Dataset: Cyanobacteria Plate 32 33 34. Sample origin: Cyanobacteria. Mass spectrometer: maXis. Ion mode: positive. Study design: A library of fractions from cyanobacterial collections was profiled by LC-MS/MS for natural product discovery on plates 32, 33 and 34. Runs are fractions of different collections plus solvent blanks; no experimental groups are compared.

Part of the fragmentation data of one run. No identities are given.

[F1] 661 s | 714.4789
714.479|1.000 712.743|0.168 709.473|0.282 708.481|0.147 679.466|0.231
665.439|0.286 621.416|0.200 608.401|0.150 607.408|0.455 593.384|0.180
563.374|0.224 561.356|0.151 549.363|0.427 547.361|0.148 505.332|0.357
491.322|0.467 448.296|0.171 447.293|0.281 389.247|0.298 331.211|0.276
295.200|0.137 231.158|0.137 186.123|0.242 175.132|0.206 173.116|0.168
161.116|0.162 115.076|0.284 97.065|0.137

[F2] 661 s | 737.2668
737.270|0.421 734.748|0.462 733.999|0.477 724.489|0.506 723.487|0.792
709.471|0.588 679.457|0.614 665.445|0.805 651.427|0.428 621.421|0.668
608.402|0.535 607.403|0.874 563.375|0.822 549.360|1.000 505.333|0.703
491.319|0.721 447.293|0.736 446.286|0.450 433.279|0.443 389.251|0.399
375.238|0.379 331.212|0.546 233.177|0.548 219.157|0.404 175.133|0.839
173.116|0.497 161.117|0.393 117.091|0.406

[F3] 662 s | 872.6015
872.593|1.000 870.941|0.242 870.605|0.361 870.275|0.530 869.939|0.489
868.933|0.180 839.566|0.198 795.547|0.228 781.526|0.226 723.484|0.221
709.471|0.323 679.459|0.268 621.416|0.382 607.404|0.264 593.278|0.224
563.375|0.273 533.257|0.201 505.337|0.188 447.291|0.204 433.274|0.256
233.175|0.214 175.133|0.184 173.119|0.373 161.117|0.246 117.091|0.420
115.076|0.469 103.075|0.208 101.061|0.223

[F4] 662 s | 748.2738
745.505|0.792 737.505|0.690 724.494|0.522 723.487|0.672 709.470|0.670
665.442|0.605 651.433|0.557 621.413|0.617 608.406|0.505 607.403|0.963
593.387|0.863 569.373|0.584 563.379|0.497 550.365|0.428 549.361|0.867
505.335|1.000 491.320|0.736 447.293|0.595 433.276|0.692 255.155|0.436
233.172|0.601 219.156|0.636 201.131|0.426 175.134|0.778 173.117|0.772
161.118|0.530 117.091|0.644 115.076|0.430

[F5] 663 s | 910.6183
910.617|1.000 908.969|0.441 908.635|0.338 907.647|0.178 907.317|0.169
795.542|0.135 781.529|0.114 753.497|0.114 737.497|0.118 723.480|0.138
709.472|0.139 679.452|0.139 665.443|0.143 651.429|0.121 631.251|0.138
621.418|0.159 607.401|0.185 563.375|0.165 549.361|0.169 505.333|0.184
447.294|0.136 433.279|0.133 389.251|0.142 175.133|0.377 173.117|0.192
161.117|0.179 117.091|0.236 115.075|0.190

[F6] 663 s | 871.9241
871.925|1.000 870.271|0.793 869.943|0.302 869.588|0.236 839.566|0.197
825.551|0.194 795.536|0.248 782.519|0.259 737.503|0.197 709.475|0.178
695.458|0.179 665.440|0.399 651.429|0.224 621.417|0.234 607.405|0.252
563.374|0.282 549.363|0.262 535.338|0.204 505.333|0.270 491.319|0.170
447.292|0.307 433.276|0.164 389.248|0.246 175.132|0.520 173.117|0.165
157.123|0.255 117.091|0.496 115.074|0.238

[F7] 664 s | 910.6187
910.622|1.000 908.970|0.464 908.633|0.260 907.643|0.199 907.313|0.183
897.611|0.092 839.571|0.116 781.523|0.140 737.501|0.128 723.489|0.151
679.460|0.096 665.441|0.141 631.250|0.127 621.419|0.104 607.401|0.172
593.378|0.094 563.379|0.120 505.335|0.132 447.288|0.118 389.249|0.154
291.217|0.130 233.176|0.111 219.157|0.112 175.132|0.203 173.117|0.199
157.104|0.101 117.092|0.204 115.075|0.183

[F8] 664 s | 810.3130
810.316|1.000 807.556|0.494 806.046|0.466 795.532|0.562 781.525|0.418
767.513|0.544 723.488|0.999 695.449|0.499 665.447|0.694 651.431|0.655
621.415|0.586 607.400|0.661 593.384|0.410 579.373|0.444 549.362|0.662
526.344|0.412 511.333|0.415 505.335|0.592 491.318|0.758 447.297|0.501
433.277|0.526 219.159|0.439 175.134|0.502 161.117|0.813 157.120|0.427
117.091|0.642 115.074|0.869 101.059|0.498

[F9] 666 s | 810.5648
810.568|0.869 781.525|0.441 768.509|0.434 767.517|0.504 753.494|0.481
737.501|0.463 723.484|0.471 709.473|0.869 695.453|0.526 665.441|0.642
651.430|0.898 637.416|0.419 621.419|0.601 607.401|0.674 593.383|0.426
584.383|0.629 550.369|0.418 549.363|1.000 535.345|0.585 505.337|0.521
504.329|0.411 491.321|0.771 447.288|0.644 433.278|0.542 331.207|0.518
219.160|0.401 175.134|0.835 117.091|0.564

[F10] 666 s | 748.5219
748.531|0.385 745.268|0.530 737.508|0.422 723.485|0.561 710.474|0.462
709.471|0.601 679.459|0.543 665.443|1.000 651.430|0.543 637.409|0.458
621.423|0.474 608.409|0.401 607.402|0.589 563.371|0.580 549.364|0.549
505.336|0.458 491.321|0.767 447.295|0.582 433.276|0.434 402.758|0.376
389.253|0.509 375.236|0.422 302.205|0.513 233.174|0.553 219.162|0.538
208.137|0.372 175.134|0.422 117.091|0.815

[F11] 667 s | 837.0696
837.073|1.000 811.537|0.363 768.521|0.265 767.510|0.354 739.481|0.278
723.483|0.451 709.472|0.434 695.453|0.296 681.439|0.267 679.457|0.347
665.443|0.329 651.427|0.352 621.419|0.398 607.401|0.578 593.387|0.438
563.378|0.285 549.366|0.314 535.347|0.292 505.333|0.274 498.316|0.288
491.315|0.289 447.295|0.309 388.238|0.297 219.159|0.322 175.133|0.384
161.116|0.349 117.091|0.353 115.074|0.424

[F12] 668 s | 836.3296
836.327|0.708 834.580|0.465 833.057|0.486 825.560|0.503 811.540|0.508
753.496|0.851 723.484|0.642 709.472|0.739 693.455|0.449 665.445|0.596
651.426|1.000 621.415|0.543 563.376|0.665 549.361|0.480 505.332|0.552
491.318|0.490 475.312|0.487 447.293|0.499 433.279|0.596 233.178|0.720
219.159|0.480 205.143|0.457 191.123|0.453 175.133|0.634 173.117|0.474
161.118|0.672 117.091|0.663 115.076|0.827
